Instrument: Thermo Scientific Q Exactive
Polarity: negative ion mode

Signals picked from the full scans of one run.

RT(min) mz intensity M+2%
13.15 299.006 2.7e5 -
13.15 256.995 2.6e5 -
13.15 313.931 2.0e5 -
13.15 456.995 3.9e4 -
13.17 90.971 2.0e5 -
13.19 141.070 9.5e4 -
13.19 188.905 6.2e4 -
13.19 78.919 4.3e4 -
13.22 122.024 5.1e4 -
13.22 237.950 4.7e4 -
13.24 358.043 1.1e5 -
13.24 298.022 8.9e4 -
13.24 342.065 6.1e4 -
13.27 145.050 2.8e5 -
13.27 77.015 1.4e5 -
13.27 88.040 8.9e4 -
13.27 282.057 7.1e4 -
13.29 359.124 4.3e5 -
13.29 275.056 1.8e5 -
13.29 201.071 1.5e5 -
13.29 176.009 1.0e5 -
13.29 145.062 4.9e4 -
13.32 118.010 2.5e5 -
13.32 319.099 1.2e5 -
13.32 417.080 1.2e5 -
13.32 394.114 1.1e5 -
13.32 190.037 9.7e4 -
13.32 303.131 9.3e4 -
13.32 281.073 7.5e4 -
13.32 476.116 6.5e4 -
13.32 400.131 6.3e4 -
13.32 202.033 5.9e4 -
13.32 256.086 5.7e4 -
13.32 356.171 5.7e4 -
13.32 125.944 5.5e4 -
13.32 293.028 4.6e4 -
13.32 127.040 4.5e4 -
13.32 238.877 4.4e4 -
13.32 302.118 4.0e4 -
13.34 149.944 2.1e5 -
13.34 335.077 1.8e5 -
13.34 220.996 1.7e5 -
13.34 398.123 1.0e5 -
13.34 316.052 6.2e4 -
13.34 425.123 5.1e4 -
13.34 341.094 5.1e4 -
13.34 535.154 4.3e4 -
13.34 127.001 4.0e4 -
13.34 136.863 3.9e4 -
13.36 237.109 6.1e4 -
13.36 314.945 4.1e4 -
13.39 216.019 3.3e5 -
13.39 146.908 2.1e5 -
13.39 260.062 1.6e5 -
13.39 293.015 1.3e5 -
13.39 385.130 1.2e5 -
13.39 103.956 1.2e5 -
13.39 158.043 9.3e4 -
13.39 247.990 9.2e4 -
13.39 165.019 8.0e4 -
13.39 123.945 7.4e4 -
13.39 171.066 7.0e4 -
13.39 249.016 5.4e4 -
13.39 416.096 5.2e4 -
13.39 197.994 4.4e4 -
13.39 335.062 4.2e4 -
13.39 317.129 4.1e4 -
13.41 334.063 4.3e5 -
13.41 212.834 3.1e5 -
13.41 174.008 2.1e5 -
13.41 305.078 1.4e5 -
13.41 338.004 1.2e5 -
13.41 143.071 1.1e5 -
13.41 200.041 1.1e5 -
13.41 221.030 1.0e5 -
13.41 246.041 9.4e4 -
13.41 285.120 9.2e4 -
13.41 162.068 9.2e4 -
13.41 376.110 8.8e4 -
13.41 369.993 7.7e4 -
13.41 214.039 7.4e4 -
13.41 124.905 5.9e4 -
13.41 350.122 5.1e4 -
13.41 401.102 4.8e4 -
13.43 129.055 3.7e5 -
13.43 214.833 2.8e5 -
13.43 205.867 1.4e5 -
13.43 95.025 1.1e5 -
13.43 234.975 9.0e4 -
13.43 216.900 8.8e4 -
13.43 171.957 8.3e4 -
13.43 216.830 8.0e4 -
13.43 123.858 7.4e4 -
13.43 218.999 5.2e4 -
13.43 357.059 5.2e4 -
13.43 125.854 5.2e4 -
13.43 112.999 4.3e4 -
13.46 203.023 4.4e5 -
13.46 217.835 2.1e5 -
13.46 77.015 1.5e5 -
13.46 105.955 5.8e4 -
13.46 126.056 4.2e4 -
13.48 173.957 7.5e4 -
13.48 116.035 7.3e4 -
13.48 174.954 5.3e4 -
13.51 160.025 9.9e4 -
13.51 232.924 9.7e4 -
13.51 224.165 6.7e4 -
13.51 222.036 6.7e4 -
13.51 236.879 4.8e4 -
13.51 102.038 4.4e4 -
13.51 257.015 4.2e4 -
13.53 111.020 4.3e5 -
13.53 118.092 2.9e5 -
13.53 195.088 2.3e5 -
13.53 203.868 1.6e5 -
13.53 232.979 1.6e5 -
13.53 250.981 1.1e5 -
13.53 156.998 9.2e4 -
13.53 99.009 5.9e4 -
13.53 199.055 5.4e4 -
13.53 252.978 4.8e4 -
13.53 155.947 3.9e4 -
13.55 154.947 4.1e5 -
13.55 196.994 4.0e5 -
13.55 118.092 3.2e5 -
13.55 232.013 1.1e5 -
13.55 216.036 7.0e4 -
13.55 156.027 5.7e4 -
13.55 190.003 4.4e4 -
13.58 77.015 1.4e5 -
13.58 334.177 1.4e5 -
13.60 118.010 1.7e5 -
13.60 76.012 6.5e4 -
13.60 127.051 5.5e4 -
13.60 123.946 5.2e4 -
13.60 159.023 5.0e4 -
13.65 272.108 2.4e5 -
13.65 102.056 1.9e5 -
13.65 128.035 1.7e5 -
13.65 173.986 1.0e5 -
13.65 155.975 8.4e4 -
13.65 279.000 7.8e4 -
13.67 245.075 3.1e5 -
13.67 290.119 1.6e5 -
13.67 104.001 1.6e5 -
13.67 217.976 1.4e5 -
13.67 242.097 1.2e5 -
13.67 116.970 8.2e4 -
13.67 114.019 7.8e4 -
13.67 279.997 6.2e4 -
13.67 321.061 5.4e4 -
13.67 114.897 4.9e4 -
13.70 100.933 1.1e5 -
13.70 113.926 5.3e4 -
13.70 208.020 4.7e4 -
13.70 130.051 4.4e4 -
13.72 159.970 1.4e5 -
13.72 85.999 9.9e4 -
13.72 193.910 9.0e4 -
13.72 462.114 8.0e4 -
13.72 197.567 6.0e4 -
13.74 231.059 2.9e5 -
13.74 320.047 2.4e5 -
13.74 189.013 2.0e5 -
13.74 92.975 2.0e5 -
13.74 159.992 9.8e4 -
13.74 316.116 8.3e4 -
13.74 458.191 6.0e4 -
13.74 389.125 5.5e4 -
13.74 161.994 4.5e4 -
13.74 105.032 4.2e4 -
13.74 200.023 3.9e4 -
13.77 237.953 4.4e5 -
13.77 416.144 3.5e5 -
13.77 186.038 2.6e5 -
13.77 116.968 1.9e5 -
13.77 194.992 1.8e5 -
13.77 202.003 1.7e5 -
13.77 285.001 1.2e5 -
13.77 217.104 9.3e4 -
13.77 134.944 9.1e4 -
13.77 284.919 8.8e4 -
13.77 246.047 8.5e4 -
13.77 261.040 6.2e4 -
13.77 141.960 5.7e4 -
13.77 415.141 5.7e4 -
13.77 247.024 5.2e4 -
13.77 144.027 4.8e4 -
13.77 75.029 4.5e4 -
13.77 156.944 4.1e4 -
13.77 332.940 3.9e4 -
13.79 202.026 3.9e5 -
13.79 314.930 3.8e5 -
13.79 202.028 2.0e5 -
13.79 262.024 1.9e5 -
13.79 234.958 1.5e5 -
13.79 104.002 1.3e5 -
13.79 203.960 1.1e5 -
13.79 186.025 8.8e4 -
13.79 270.888 7.8e4 -
13.79 355.977 6.8e4 -
13.79 356.977 6.6e4 -
13.79 344.027 6.3e4 -
13.79 328.050 4.6e4 -
13.79 307.046 4.6e4 -
13.81 116.889 1.7e5 -
13.81 194.820 1.5e5 -
13.81 96.969 8.8e4 -
13.81 216.902 6.7e4 -
13.81 140.964 6.5e4 -
13.81 134.845 6.3e4 -
13.81 471.084 6.0e4 -
13.81 284.006 5.4e4 -
13.84 132.923 1.7e5 -
13.84 350.860 1.2e5 -
13.84 96.977 4.5e4 -
13.86 273.883 4.0e5 -
13.86 196.902 3.3e5 -
13.86 196.904 2.2e5 -
13.86 176.895 1.1e5 -
13.86 223.984 1.1e5 -
13.86 240.870 7.8e4 -
13.86 177.903 6.9e4 -
13.86 316.890 6.0e4 -
13.88 218.942 2.5e5 -
13.88 217.853 2.4e5 -
13.88 100.926 1.1e5 -
13.91 88.988 2.0e5 -
13.91 178.950 1.9e5 -
13.91 77.015 1.7e5 -
13.91 118.942 1.5e5 -
13.91 337.917 5.1e4 -
13.91 180.842 4.9e4 -
13.91 238.971 4.8e4 -
13.91 178.985 4.2e4 -
13.91 187.905 4.1e4 -
13.93 330.841 4.2e5 -
13.93 257.845 3.8e5 -
13.93 254.949 3.5e5 -
13.93 143.915 3.5e5 -
13.93 79.957 3.0e5 -
13.93 137.891 2.9e5 -
13.93 254.894 2.8e5 -
13.93 175.937 2.7e5 -
13.93 276.842 2.6e5 -
13.93 292.895 2.6e5 -
13.93 314.877 2.2e5 -
13.93 198.881 2.2e5 -
13.93 274.862 1.9e5 -
13.93 176.916 1.8e5 -
13.93 178.963 1.7e5 -
13.93 176.933 1.5e5 -
13.93 198.883 1.5e5 -
13.93 236.883 1.4e5 -
13.93 180.882 1.4e5 -
13.93 314.864 1.3e5 -
13.93 336.858 1.2e5 -
13.93 218.905 9.5e4 -
13.93 450.791 9.0e4 -
13.93 177.888 8.2e4 -
13.93 232.874 7.6e4 -
13.93 352.823 7.4e4 -
13.93 238.891 7.0e4 -
13.93 276.918 6.7e4 -
13.93 203.029 6.6e4 -
13.93 100.004 6.6e4 -
13.93 248.973 6.5e4 -
13.93 176.941 6.2e4 -
13.93 144.915 4.8e4 -
13.93 171.910 4.1e4 -
13.93 180.890 3.8e4 -
13.95 132.900 3.5e5 -
13.95 320.827 2.5e5 -
13.95 116.888 1.8e5 -
13.95 317.827 1.6e5 -
13.95 136.892 1.4e5 -
13.95 451.116 1.4e5 -
13.95 117.055 8.4e4 -
13.95 94.972 7.7e4 -
13.95 131.071 6.4e4 -
13.95 138.890 6.1e4 -
13.95 227.830 6.0e4 -
13.95 152.917 5.5e4 -
13.95 162.019 3.8e4 -
13.98 232.883 3.3e5 -
13.98 254.910 2.1e5 -
13.98 133.014 2.1e5 -
13.98 318.826 2.0e5 -
13.98 274.879 1.7e5 -
13.98 312.855 1.2e5 -
13.98 134.945 7.3e4 -
13.98 159.893 6.3e4 -
13.98 178.844 5.4e4 -
13.98 350.172 4.6e4 -
13.98 219.942 4.3e4 -
13.98 192.948 4.1e4 -
14.00 196.902 4.3e5 -
14.00 237.952 3.4e5 -
14.00 240.870 2.9e5 -
14.00 196.904 2.2e5 -
14.00 238.870 2.0e5 -
14.00 234.872 1.9e5 -
14.00 194.992 1.8e5 -
14.00 237.871 1.8e5 -
14.00 116.969 1.6e5 -
14.00 166.014 1.2e5 -
14.00 147.030 5.5e4 -
14.00 132.030 3.9e4 -
14.03 194.937 2.0e5 -
14.03 156.895 1.1e5 -
14.03 104.069 1.0e5 -
14.03 134.916 9.9e4 -
14.03 164.895 8.0e4 -
14.03 118.091 6.1e4 -
14.03 75.029 4.3e4 -
14.05 204.986 2.6e5 -
14.05 290.119 1.9e5 -
14.05 162.893 1.9e5 -
14.05 247.033 1.8e5 -
14.05 160.892 1.3e5 -
14.05 161.894 7.5e4 -
14.05 158.892 6.9e4 -
14.05 204.904 5.9e4 -
14.05 275.065 4.3e4 -
14.07 284.098 3.5e5 -
14.07 298.114 2.5e5 -
14.07 261.049 1.7e5 -
14.07 219.002 1.5e5 -
14.07 278.981 7.5e4 -
14.07 242.051 4.9e4 -
14.07 198.905 4.4e4 -
14.07 176.949 4.1e4 -
14.10 161.045 2.7e5 -
14.10 286.177 1.7e5 -
14.10 272.969 1.1e5 -
14.10 232.893 9.7e4 -
14.10 330.870 8.7e4 -
14.10 215.032 6.4e4 -
14.10 277.033 6.3e4 -
14.10 125.024 4.9e4 -
14.10 159.023 4.8e4 -
14.10 337.054 4.8e4 -
14.10 99.971 4.2e4 -
14.10 202.903 4.0e4 -
14.10 201.904 3.9e4 -
14.12 299.002 1.6e5 -
14.12 412.956 9.2e4 -
14.12 375.010 4.8e4 -
14.12 229.009 4.2e4 -
14.12 298.880 3.8e4 -
14.14 236.861 4.1e5 -
14.14 132.946 2.3e5 -
14.14 198.897 1.3e5 -
14.14 159.965 6.8e4 -
14.14 370.946 6.1e4 -
14.14 434.794 6.1e4 -
14.14 230.913 6.1e4 -
14.14 336.817 5.3e4 -
14.14 159.014 4.7e4 -
14.14 436.773 4.1e4 -
14.17 216.027 3.2e5 -
14.17 192.957 2.8e5 -
14.17 314.980 2.4e5 -
14.17 296.882 2.1e5 -
14.17 394.859 1.7e5 -
14.17 452.900 1.5e5 -
14.17 492.835 8.7e4 -
14.17 172.001 7.7e4 -
14.17 336.836 7.5e4 -
14.17 143.970 7.2e4 -
14.17 588.833 7.2e4 -
14.17 214.955 6.7e4 -
14.17 590.812 6.0e4 -
14.17 239.968 5.9e4 -
14.17 448.846 5.8e4 -
14.17 396.857 4.9e4 -
14.17 104.069 4.8e4 -
14.17 139.994 4.4e4 -
14.17 299.989 4.2e4 -
14.17 454.898 4.1e4 -
14.19 212.957 3.7e5 -
14.19 408.911 3.3e5 33
14.19 450.921 2.7e5 -
14.19 256.947 2.4e5 -
14.19 350.869 2.1e5 -
14.19 490.856 1.8e5 -
14.19 159.938 1.8e5 -
14.19 354.924 1.4e5 -
14.19 238.994 1.3e5 -
14.19 229.093 1.1e5 -
14.19 407.089 9.9e4 -
14.19 238.859 9.0e4 -
14.19 506.887 8.9e4 -
14.19 432.815 8.9e4 -
14.19 550.877 8.5e4 -
14.19 160.968 8.2e4 -
14.19 388.911 6.7e4 -
14.19 609.123 6.5e4 -
14.19 452.919 6.4e4 -
